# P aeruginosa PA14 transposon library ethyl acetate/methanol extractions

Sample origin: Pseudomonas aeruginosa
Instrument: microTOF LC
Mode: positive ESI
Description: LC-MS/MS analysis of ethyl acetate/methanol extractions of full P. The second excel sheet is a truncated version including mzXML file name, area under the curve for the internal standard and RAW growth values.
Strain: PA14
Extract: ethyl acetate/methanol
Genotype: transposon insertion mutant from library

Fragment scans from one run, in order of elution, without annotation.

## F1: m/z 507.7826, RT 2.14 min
peakList = [(110.0723, 0.15), (155.0983, 0.14), (181.0987, 0.13), (191.0847, 0.12), (208.1102, 0.12), (217.1187, 1.00), (218.1246, 0.13), (266.1245, 0.27), (314.1741, 0.61), (328.1842, 0.19), (345.1703, 0.18), (346.1569, 0.20), (363.1768, 0.31), (364.1843, 0.23), (473.2280, 0.16), (474.2124, 0.26), (475.2162, 0.14), (491.2336, 0.13)]

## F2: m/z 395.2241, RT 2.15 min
peakList = [(110.0714, 0.62), (155.0962, 0.47), (178.1313, 0.14), (181.0973, 0.11), (209.1062, 0.11), (217.1199, 0.24), (218.1260, 0.11), (221.1028, 0.12), (236.1240, 0.13), (238.1310, 0.11), (249.0990, 0.29), (250.0989, 0.11), (266.1281, 1.00), (267.1278, 0.11), (314.1668, 0.12), (322.1750, 0.13), (345.1700, 0.11), (363.1744, 0.16)]

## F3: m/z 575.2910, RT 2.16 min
peakList = [(84.0511, 0.14), (120.0810, 0.33), (195.1082, 0.16), (198.1219, 0.16), (217.1301, 0.71), (226.1205, 0.72), (234.1087, 0.18), (244.1288, 0.30), (245.1321, 0.44), (323.1829, 0.14), (331.1654, 0.71), (342.1845, 0.23), (427.2380, 0.13), (428.2198, 1.00), (429.2214, 0.20), (430.2207, 0.28), (470.2441, 0.17), (548.6958, 0.16)]

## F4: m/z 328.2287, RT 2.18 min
peakList = [(70.0653, 0.40), (86.0970, 0.18), (95.0847, 0.07), (110.0707, 0.10), (116.0752, 0.11), (140.0915, 0.09), (169.1330, 0.11), (181.1001, 0.16), (183.1488, 0.22), (197.1254, 0.11), (208.1107, 0.34), (211.1437, 0.12), (213.1241, 0.24), (215.1413, 1.00), (217.1211, 0.08), (229.1554, 0.99), (230.1589, 0.29), (276.1739, 0.21)]

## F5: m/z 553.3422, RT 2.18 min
peakList = [(147.0778, 0.10), (183.1514, 0.11), (211.1449, 0.18), (217.1228, 0.03), (227.1034, 0.05), (229.1561, 0.05), (244.1319, 1.00), (245.1330, 0.08), (310.2166, 0.04), (327.1698, 0.03)]

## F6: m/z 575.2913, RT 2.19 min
peakList = [(120.0838, 0.17), (216.1086, 0.12), (217.1337, 0.54), (226.1246, 0.37), (234.1134, 0.20), (245.1315, 0.51), (246.1365, 0.12), (313.1661, 0.11), (314.1670, 0.24), (323.1729, 0.15), (324.1791, 0.10), (331.1623, 0.41), (332.1597, 0.34), (352.1918, 0.09), (391.2327, 0.10), (401.2387, 0.09), (428.2140, 1.00), (429.2213, 0.32)]

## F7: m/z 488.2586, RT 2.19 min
peakList = [(86.0969, 0.19), (120.0814, 0.28), (126.0599, 0.17), (147.0768, 0.28), (153.0682, 0.10), (155.0778, 0.10), (201.0884, 0.11), (211.1473, 0.24), (212.1124, 0.10), (216.0667, 0.10), (217.1364, 1.00), (233.1339, 0.13), (244.1334, 0.84), (245.1246, 0.51), (293.1507, 0.12), (294.1993, 0.10), (341.1833, 0.85), (342.1833, 0.11)]

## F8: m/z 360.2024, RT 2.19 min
peakList = [(70.0668, 0.21), (84.0771, 0.09), (113.1072, 0.10), (147.0331, 0.12), (148.0629, 0.10), (159.0639, 0.08), (169.1302, 0.12), (181.0926, 0.17), (183.1186, 0.10), (188.0855, 0.10), (205.1524, 0.09), (229.1558, 1.00), (230.1501, 0.13), (235.1297, 0.10), (243.1241, 0.09), (248.1013, 0.09), (263.1414, 0.09), (341.6615, 0.10)]

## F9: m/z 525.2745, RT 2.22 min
peakList = [(86.0969, 0.12), (110.0724, 0.08), (115.0864, 0.04), (147.0768, 0.08), (197.1522, 0.04), (209.1060, 0.04), (217.1144, 0.04), (227.1079, 0.13), (244.1324, 1.00), (245.1296, 0.06), (246.1173, 0.04), (254.1516, 0.04), (294.1773, 0.04), (314.1765, 0.08), (324.6535, 0.04), (351.2473, 0.04), (371.1486, 0.04), (444.6979, 0.05)]

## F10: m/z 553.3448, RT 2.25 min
peakList = [(147.0779, 0.12), (183.1505, 0.12), (211.1458, 0.20), (227.1044, 0.03), (244.1320, 1.00), (245.1343, 0.07), (310.2140, 0.03)]

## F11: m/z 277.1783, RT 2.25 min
peakList = [(70.0655, 0.36), (84.0460, 0.12), (86.0971, 0.24), (130.0528, 0.21), (147.0780, 0.54), (151.1239, 0.19), (165.1370, 0.13), (167.1548, 0.18), (169.1349, 0.58), (181.1343, 0.15), (183.1488, 1.00), (197.1286, 0.27), (211.1465, 0.80), (212.1481, 0.11), (227.1022, 0.39), (228.1005, 0.13), (244.1355, 0.13), (264.2096, 0.16)]

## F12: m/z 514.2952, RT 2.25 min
peakList = [(70.0661, 0.10), (155.0819, 0.30), (169.1349, 0.11), (187.0735, 0.12), (197.1311, 0.25), (243.1368, 0.25), (244.1311, 0.16), (254.1500, 0.18), (256.1312, 0.21), (284.1250, 0.73), (302.1358, 0.16), (318.1653, 0.12), (369.2099, 0.10), (383.1910, 0.16), (397.2097, 0.13), (415.2191, 1.00), (416.2258, 0.09), (514.2877, 0.10)]
